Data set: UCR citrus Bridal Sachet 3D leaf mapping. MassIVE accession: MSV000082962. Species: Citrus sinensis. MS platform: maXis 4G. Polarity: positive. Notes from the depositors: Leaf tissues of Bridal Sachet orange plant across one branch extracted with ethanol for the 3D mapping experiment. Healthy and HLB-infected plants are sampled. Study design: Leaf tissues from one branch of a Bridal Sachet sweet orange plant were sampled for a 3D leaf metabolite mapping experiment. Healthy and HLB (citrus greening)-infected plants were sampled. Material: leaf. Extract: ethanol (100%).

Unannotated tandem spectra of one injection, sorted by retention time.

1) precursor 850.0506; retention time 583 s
#m/z	rel. int.
846.526	100
808.002	48
847.521	48
845.526	22
848.544	13
850.060	12
809.011	9
563.963	8
491.277	6
567.306	6
420.205	5
199.106	5
596.278	5
383.936	5
339.887	5
480.976	5
149.021	5
256.962	5
271.143	5
646.010	5
752.534	5
340.887	4
331.187	4
694.978	4
765.901	4
275.898	4
478.823	4
484.136	4
523.259	4
711.797	4
846.408	4
81.073	3
192.946	3
774.685	3
818.484	3
522.304	3

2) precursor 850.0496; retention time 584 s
#m/z	rel. int.
846.533	100
807.998	65
847.528	54
845.521	27
848.526	20
675.989	18
808.991	14
243.944	10
245.932	8
359.943	7
565.319	7
801.298	7
477.374	6
235.150	6
848.478	6
603.278	6
850.056	6
390.771	5
609.131	5
802.764	5
147.990	5
375.189	5
465.188	5
471.938	5
540.339	5
286.886	4
404.810	4
569.312	4
630.793	4
228.907	4
317.936	4
708.274	4
185.943	4
337.223	4
723.426	4
760.453	4

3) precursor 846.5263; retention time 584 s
#m/z	rel. int.
846.533	100
808.002	64
842.569	17
675.983	15
419.226	15
844.553	10
622.636	9
807.928	9
713.489	9
409.983	8
561.627	8
420.226	8
532.183	7
462.085	7
713.457	7
165.086	7
320.339	7
560.110	7
215.087	6
677.015	6
360.248	6
463.248	6
771.263	6
274.905	6
143.084	6
564.976	6
584.002	6
756.679	6
787.439	6
271.150	5
315.901	5
405.260	5
423.264	5
465.940	5
566.939	5
697.357	5

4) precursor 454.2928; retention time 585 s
#m/z	rel. int.
452.293	100
411.105	58
419.228	48
277.213	45
113.133	44
144.076	37
304.192	35
165.090	34
451.294	34
300.902	33
133.080	31
210.108	31
363.859	31
388.991	30
260.843	29
436.083	29
390.214	28
445.793	28
233.191	27
239.137	27
415.313	25
423.882	25
128.038	24
121.062	22
389.715	22
389.883	22
435.218	22
454.289	21
345.145	20
384.275	20
149.089	19
262.978	19
338.200	19
353.204	19

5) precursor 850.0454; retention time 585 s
#m/z	rel. int.
846.524	100
807.999	65
847.539	41
845.526	21
655.971	14
850.052	12
808.998	12
507.276	8
183.106	7
433.068	7
713.451	6
848.526	6
479.282	6
801.290	6
246.915	6
635.963	6
236.960	5
359.923	5
639.413	5
672.395	5
373.220	5
480.850	5
497.163	5
582.334	5
568.295	5
725.687	5
752.296	5
774.452	5
226.935	4
427.229	4
611.328	4
149.013	4
260.969	4
437.970	4
449.955	4
543.971	4

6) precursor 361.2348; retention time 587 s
#m/z	rel. int.
361.235	100
137.129	6
327.017	6
167.018	5
336.866	4
165.092	4
245.070	4
359.210	4
322.141	3

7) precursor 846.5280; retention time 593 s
#m/z	rel. int.
846.528	100
808.002	34
809.003	24
807.940	11
842.579	10
675.961	8
843.579	7
173.018	6
317.207	6
87.043	6
801.512	6
199.098	6
759.422	5
248.922	5
639.320	5
543.960	5
655.907	5
133.088	5
173.977	5
227.128	5
553.233	5
579.184	5
745.321	5
773.417	5
233.182	5
826.478	5
279.227	4
338.928	4
607.971	4
647.169	4
774.440	4
121.065	4
132.986	4
155.063	4
160.980	4
218.068	4

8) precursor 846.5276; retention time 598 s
#m/z	rel. int.
846.529	100
807.998	45
842.572	12
133.082	11
809.004	9
278.220	7
451.943	7
603.468	7
199.085	7
128.043	6
263.121	6
419.216	6
774.670	6
91.055	6
245.940	6
291.187	6
431.954	6
316.924	5
240.238	5
271.151	5
243.936	5
563.965	5
134.088	5
140.066	5
232.079	5
561.227	5
676.997	5
378.057	5
481.253	5
597.323	5
785.616	5
234.194	4
247.906	4
263.943	4
320.914	4
479.235	4

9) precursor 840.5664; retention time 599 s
#m/z	rel. int.
840.570	100
823.539	8
277.216	6
133.083	5
824.531	5
165.088	4
271.149	3
249.896	3
278.226	3
207.125	2
89.061	2
233.182	2
221.140	2
332.799	2
135.119	2
217.165	2
149.094	2
585.399	2
713.441	2
147.080	2
231.086	2
259.201	2
297.109	2
545.090	2
160.130	2
230.948	2
275.183	2
615.463	2
335.250	2
515.355	2
239.077	2
265.161	1
825.523	1
192.112	1
239.147	1
299.088	1

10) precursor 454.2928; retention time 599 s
#m/z	rel. int.
451.293	100
389.709	50
445.280	38
452.292	35
389.211	31
387.237	24
451.223	23
133.084	22
237.114	20
177.112	16
326.204	16
446.277	16
117.073	15
188.100	15
113.130	14
144.113	14
248.140	14
304.689	14
333.102	14
135.116	13
275.240	13
303.134	12
210.123	12
117.089	11
314.820	11
330.918	11
388.880	11
147.080	11
407.199	11
408.228	11
209.106	10
233.156	10
286.890	10
190.995	10

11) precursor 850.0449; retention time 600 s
#m/z	rel. int.
846.524	100
807.996	62
845.524	36
847.533	36
850.044	15
809.015	13
273.184	12
411.966	11
848.482	11
248.923	11
367.249	9
773.444	7
216.945	7
464.270	7
808.181	7
611.324	6
411.161	6
441.794	6
535.224	6
255.222	6
274.932	6
277.096	6
120.998	6
256.920	6
314.268	6
332.159	6
140.069	5
464.237	5
391.192	5
523.392	5
608.280	5
113.063	5
291.195	5
355.163	5
375.204	5
801.115	5

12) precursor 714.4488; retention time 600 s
#m/z	rel. int.
714.449	100
711.497	6
710.496	5
463.259	4
89.059	4
127.039	3
215.085	3
421.228	3
155.067	3
443.279	2
711.291	2
287.153	2
120.048	2
171.061	2
641.355	2
213.112	2
655.371	2
404.402	2
479.306	2
157.061	2
276.124	2
327.745	2
431.895	2
694.485	2
199.084	2
220.021	2
233.193	2
347.158	2
592.287	2
712.313	2
120.085	2
209.119	2
377.200	2
475.216	2
212.142	1
436.104	1

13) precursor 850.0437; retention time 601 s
#m/z	rel. int.
846.526	100
845.517	56
847.531	34
808.002	32
850.053	19
809.009	15
199.090	14
848.533	11
675.982	9
802.033	9
810.029	8
175.989	8
139.071	7
668.273	7
324.928	7
151.074	6
714.439	6
233.098	5
290.916	5
291.193	5
523.278	5
845.415	5
162.049	5
190.961	5
257.910	5
269.166	5
303.892	5
807.171	5
174.003	5
348.970	5
787.985	5
245.928	4
302.201	4
309.974	4
563.980	4
613.449	4

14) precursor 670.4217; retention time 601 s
#m/z	rel. int.
670.422	100
171.065	5
243.120	4
232.087	4
155.067	3
597.321	3
667.478	3
347.170	3
147.076	3
119.086	3
331.171	3
187.004	3
218.077	2
271.147	2
605.273	2
181.124	2
303.142	2
667.518	2
516.036	2
665.916	2
598.326	2
133.082	2
260.998	2
299.067	2
332.172	2
398.883	2
419.219	2
541.344	2
369.226	2
650.399	2
259.123	1
584.963	1
613.341	1
668.893	1

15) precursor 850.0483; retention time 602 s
#m/z	rel. int.
846.526	100
807.999	61
845.532	40
847.525	27
808.999	13
595.339	8
848.517	8
676.004	8
850.050	8
271.166	7
508.275	7
302.927	7
404.991	6
349.917	6
435.220	6
710.976	6
479.292	6
121.043	5
710.369	5
187.122	5
336.950	5
348.167	5
188.065	4
238.957	4
257.932	4
431.941	4
763.785	4
774.438	4
316.926	4
719.810	4
775.027	4
805.061	4
246.092	4
511.297	4
523.960	4
639.370	4

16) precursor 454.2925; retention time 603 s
#m/z	rel. int.
166.087	100
452.293	95
446.778	86
445.776	76
133.082	64
177.113	58
321.242	58
445.309	53
171.105	49
188.098	47
270.139	47
105.031	46
233.191	46
365.145	46
304.188	44
234.194	42
445.277	42
209.118	41
237.104	41
411.118	41
89.061	39
100.953	39
173.016	39
446.267	39
108.091	37
177.049	37
199.126	37
389.208	37
415.202	37
260.165	36
284.135	36
419.216	36
451.194	36

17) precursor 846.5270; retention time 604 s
#m/z	rel. int.
846.524	100
807.998	46
842.574	12
611.323	7
155.061	7
199.093	6
233.920	6
715.387	5
265.914	5
151.007	5
540.261	5
563.958	5
256.970	5
324.372	5
583.976	5
844.416	5
478.258	5
682.163	5
696.007	5
827.310	5
843.587	5
113.058	4
807.914	4
808.978	4
844.594	4
182.964	4
356.216	4
278.248	4
799.468	4
89.061	4
453.263	4
791.495	4
189.988	4
247.937	4
718.426	4
839.554	4

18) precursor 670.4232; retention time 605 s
#m/z	rel. int.
670.422	100
597.320	7
331.175	6
667.459	5
259.111	3
243.121	3
183.099	3
199.091	3
419.222	3
666.466	3
667.424	2
109.123	2
171.061	2
545.378	2
435.227	2
668.321	2
124.118	2
650.455	2
306.897	2
639.058	2
436.224	2
653.223	2
185.079	2
215.084	2
273.128	2
554.170	2

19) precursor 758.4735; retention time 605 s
#m/z	rel. int.
758.474	100
271.149	8
479.250	6
91.057	5
755.534	5
508.273	4
507.274	4
756.511	4
278.225	4
299.063	4
755.507	4
331.171	4
375.192	4
243.121	4
287.153	4
555.261	3
87.044	3
754.519	3
594.211	3
126.099	3
148.089	3
234.174	3
713.480	3
756.554	3
209.119	3
315.176	3
347.177	3
90.063	2
540.244	2
624.226	2
635.230	2
581.242	2
188.053	2
754.853	2
755.658	2
756.361	2

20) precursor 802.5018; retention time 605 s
#m/z	rel. int.
802.501	100
798.548	20
188.065	7
551.303	5
729.410	5
798.959	4
479.244	4
230.870	4
234.195	4
799.551	4
447.270	3
568.315	3
215.092	3
272.165	3
332.208	3
562.497	3
692.363	3
332.173	3
89.045	3
214.114	3
375.215	3
800.528	3
475.296	3
199.093	3
489.774	3
780.520	3
310.187	2
577.834	2
87.040	2
440.003	2
567.294	2
704.318	2
798.490	2
178.102	2
199.076	2
398.911	2

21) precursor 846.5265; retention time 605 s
#m/z	rel. int.
846.535	100
808.006	39
331.222	25
842.574	22
843.569	15
675.971	10
246.919	7
245.934	7
234.193	7
611.352	5
463.220	5
295.168	5
676.349	5
133.079	5
185.949	5
233.190	5
201.097	4
277.220	4
313.209	4
373.028	4
773.424	4
807.842	4
232.969	4
215.116	4
236.992	4
277.090	4
563.971	4
808.970	4
245.104	4
613.486	4
322.255	3
552.453	3
569.434	3
596.326	3
159.114	3
163.108	3

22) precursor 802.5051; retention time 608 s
#m/z	rel. int.
802.507	100
595.328	12
798.542	10
799.538	9
567.300	8
171.063	6
729.409	6
121.057	5
781.564	5
185.086	5
437.219	4
279.215	4
135.121	4
199.077	4
118.089	3
463.261	3
800.703	3
180.124	3
523.261	3
551.441	3
202.082	3
262.089	3
287.143	3
288.154	3
369.296	3
410.970	3
331.159	3
797.517	3
716.440	3
781.510	3
229.108	3
438.208	3
529.854	3
761.194	3
157.066	3
361.235	3

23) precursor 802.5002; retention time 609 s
#m/z	rel. int.
802.499	100
798.559	9
133.080	7
331.171	6
227.118	4
800.543	4
798.501	4
783.866	4
331.227	4
524.226	4
165.094	4
287.138	4
799.524	4
216.111	3
479.252	3
276.115	3
88.052	3
730.419	3
800.462	3
388.881	3
124.079	3
233.188	3
271.149	3
690.768	3
729.408	3
171.117	3
301.072	3
667.260	3
690.330	3
690.966	3
781.526	3
798.907	3
800.425	3
139.068	2
280.159	2
299.163	2

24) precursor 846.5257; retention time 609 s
#m/z	rel. int.
846.528	100
807.995	45
843.571	22
809.008	18
842.562	12
375.200	9
595.312	8
233.200	7
347.172	7
295.075	6
419.227	6
245.128	6
359.927	6
844.598	6
133.075	6
246.914	6
278.221	6
208.138	5
232.920	5
167.935	5
173.003	5
287.145	5
175.986	5
140.062	5
539.951	5
563.932	5
567.182	5
655.968	5
798.392	5
166.937	5
174.899	5
262.099	5
314.275	5
474.856	5
523.823	5
542.960	5

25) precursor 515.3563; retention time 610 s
#m/z	rel. int.
515.361	100
133.084	68
403.229	48
277.211	38
89.060	26
453.275	16
233.185	15
406.975	12
434.940	11
513.819	11
346.248	10
121.064	10
482.378	10
315.131	9
455.235	9
359.746	9
211.129	9
147.057	8
337.043	8
279.090	8
321.237	8
355.014	8
473.201	8
209.111	7
247.155	7
387.199	7
234.196	7
470.818	7
176.938	7
179.112	7
513.228	7
311.936	6
473.311	6
253.142	6
296.899	6
452.784	6

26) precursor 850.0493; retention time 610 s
#m/z	rel. int.
846.529	100
808.000	66
847.523	32
845.530	27
848.540	18
808.997	15
299.911	15
850.050	12
319.931	9
508.283	9
314.078	8
194.995	8
655.951	8
565.183	8
846.429	8
260.142	7
115.111	7
417.197	7
596.326	7
713.439	7
420.224	7
480.256	7
846.649	7
694.013	7
227.119	6
271.934	6
583.984	6
672.765	6
263.149	6
714.469	6
230.113	6
364.118	5
566.993	5
695.974	5
772.071	5
848.476	5

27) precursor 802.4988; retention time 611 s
#m/z	rel. int.
802.503	100
798.557	14
287.141	8
229.100	6
127.035	6
729.397	5
504.833	5
799.483	5
89.059	4
316.189	4
435.222	4
133.082	4
297.851	4
646.145	4
800.560	4
147.079	4
278.219	4
463.250	3
440.769	3
505.136	3
121.096	3
216.089	3
158.940	3
524.264	3
228.128	3
275.205	3
419.209	3
551.304	3
202.079	3
355.147	3
246.102	3
273.117	3
301.165	3
391.197	3
561.198	3
798.483	3

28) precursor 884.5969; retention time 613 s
#m/z	rel. int.
884.591	100
277.213	27
233.189	26
133.082	21
843.978	13
867.557	10
121.064	10
89.064	9
234.192	8
713.452	7
165.088	7
463.224	7
305.201	6
463.255	6
290.948	5
757.492	5
788.815	5
342.930	5
643.419	5
719.908	5
199.091	5
177.108	5
379.358	5
147.109	5
219.134	5
597.920	5
751.319	4
828.887	4
870.582	4
216.090	4
485.289	4
874.094	4
133.055	4
233.850	4
853.478	4
629.430	4

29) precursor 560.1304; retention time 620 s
#m/z	rel. int.
560.131	100
277.213	18
373.096	17
177.111	11
233.188	9
447.275	9
224.059	8
89.061	7
357.058	7
133.087	7
302.056	7
225.055	6
227.038	6
372.097	6
234.191	5
448.267	5
359.071	5
375.091	5
147.080	4
209.112	4
299.040	4
255.163	4
374.102	4
278.229	4
225.020	3
226.049	3
403.228	3
515.366	3
131.068	3
223.069	3
288.022	3
305.025	3
358.062	3
282.047	3
540.392	3
279.210	3

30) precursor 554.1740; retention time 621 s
#m/z	rel. int.
371.100	100
223.063	64
299.062	54
225.041	46
355.068	38
372.102	26
285.006	24
266.997	18
300.065	18
297.081	16
373.090	14
224.066	13
356.071	12
281.048	10
374.082	10
374.111	10
268.974	9
227.023	9
191.003	8
357.068	8
503.102	7
283.030	6
342.994	6
551.323	6
89.064	6
298.091	6
231.002	6
510.278	5
209.016	5
222.814	5
244.165	5
415.037	4
301.066	4
355.151	4
151.016	4
286.011	4

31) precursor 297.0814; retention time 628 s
#m/z	rel. int.
283.025	100
225.042	89
266.998	62
284.029	32
297.083	28
282.047	28
285.022	25
283.172	23
210.014	19
281.048	19
109.068	18
227.030	16
266.024	15
266.043	15
265.018	12
295.175	12
229.008	12
157.049	12
117.955	11
192.980	10
228.015	9
267.971	9
207.027	9
284.997	9
223.030	8
290.011	8
240.261	7
270.994	7
267.997	7
278.992	6
281.967	5
286.184	5

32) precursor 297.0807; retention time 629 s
#m/z	rel. int.
283.030	100
266.998	64
225.040	36
284.029	33
227.037	25
91.059	24
297.083	19
268.000	17
281.050	17
285.019	16
190.963	15
250.948	13
252.162	13
158.963	12
265.214	12
283.170	12
184.876	12
209.016	12
228.017	12
210.994	11
250.901	11
268.982	11
287.000	11
286.027	10
230.999	9
242.045	9
265.017	9
167.018	8
162.900	8
229.020	8
252.942	8
196.004	7
226.035	5

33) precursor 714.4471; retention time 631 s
#m/z	rel. int.
714.448	100
641.353	5
227.121	3
271.147	3
711.471	3
243.125	3
710.499	2
171.055	2
257.135	2
712.434	2
287.150	2
392.200	2
141.061	2
216.047	2
303.134	2
642.347	2
188.072	2
211.093	2
284.021	2
246.118	2
347.175	2
253.900	2
265.168	1
234.136	1
288.157	1
708.468	1
90.063	1
218.075	1
450.313	1
90.979	1
630.126	1
197.982	1
89.068	1
133.084	1
149.009	1
262.101	1

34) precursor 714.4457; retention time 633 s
#m/z	rel. int.
714.449	100
243.124	3
641.350	3
710.502	3
479.236	3
711.496	3
199.095	3
271.152	3
215.085	2
278.220	2
642.356	2
347.183	2
189.076	2
217.105	2
712.439	2
285.213	2
240.155	1
368.997	1
173.028	1
199.036	1
507.272	1
123.065	1
219.986	1
287.142	1
303.035	1
218.079	1
272.974	1

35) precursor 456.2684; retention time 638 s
#m/z	rel. int.
456.268	100
166.089	22
389.210	21
165.093	13
436.238	13
204.104	12
210.115	12
168.109	12
243.152	12
144.070	11
188.098	10
270.152	10
409.750	10
232.127	9
240.108	9
255.134	9
122.081	8
177.113	8
421.927	8
233.193	8
364.791	8
391.187	7
199.121	7
342.181	7
407.220	7
454.229	7
253.160	6
278.220	6
128.952	6
155.093	6

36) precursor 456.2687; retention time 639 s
#m/z	rel. int.
456.266	100
89.060	12
188.090	12
392.179	11
248.158	10
277.210	10
315.255	10
327.205	9
226.100	9
282.181	8
389.221	8
147.101	7
131.073	7
135.086	7
409.202	7
313.262	7
147.081	6
165.093	6
308.843	6
233.187	5
321.245	5
412.277	5
453.801	4

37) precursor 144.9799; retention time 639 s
#m/z	rel. int.
121.964	100
144.982	40
131.960	17
122.026	11
103.960	7
125.969	6
133.959	5
120.952	4

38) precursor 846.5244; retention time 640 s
#m/z	rel. int.
846.529	100
808.001	29
842.584	16
257.866	6
419.222	5
234.195	5
479.235	5
248.915	4
375.196	4
243.121	4
841.607	4
435.247	4
670.480	4
842.701	4
278.225	4
318.890	4
127.046	3
266.935	3
352.934	3
507.279	3
236.969	3
622.676	3
277.217	3
87.045	3
191.101	3
526.890	3
540.967	3
807.896	3
165.953	3
171.059	3
271.155	3
289.117	3
315.187	3
663.464	3
160.964	3
407.949	3

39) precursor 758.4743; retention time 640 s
#m/z	rel. int.
758.475	100
754.508	5
347.165	4
419.223	4
755.543	4
523.272	4
331.172	3
287.152	3
171.059	3
215.090	3
175.095	3
507.269	3
315.171	3
685.379	3
658.269	3
133.084	2
345.182	2
435.223	2
625.394	2
641.507	2
181.196	2
508.299	2
246.103	2
420.227	2
665.677	2
232.089	2
431.063	2
554.993	2
737.496	2
315.137	2
292.105	2
718.370	2
755.481	2
178.115	2
188.052	2
482.093	2

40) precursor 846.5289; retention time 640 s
#m/z	rel. int.
846.526	100
807.999	27
842.583	13
809.011	12
843.586	11
523.268	8
507.279	7
90.063	7
271.149	7
331.168	6
215.093	6
808.066	6
842.759	6
844.565	6
567.295	5
692.476	5
563.963	5
595.326	5
218.077	5
235.195	5
463.245	5
523.790	5
569.324	4
845.010	4
250.171	4
479.241	4
524.240	4
713.456	4
419.288	4
537.061	4
625.558	4
210.917	4
319.932	4
348.935	4
844.112	4
200.103	4
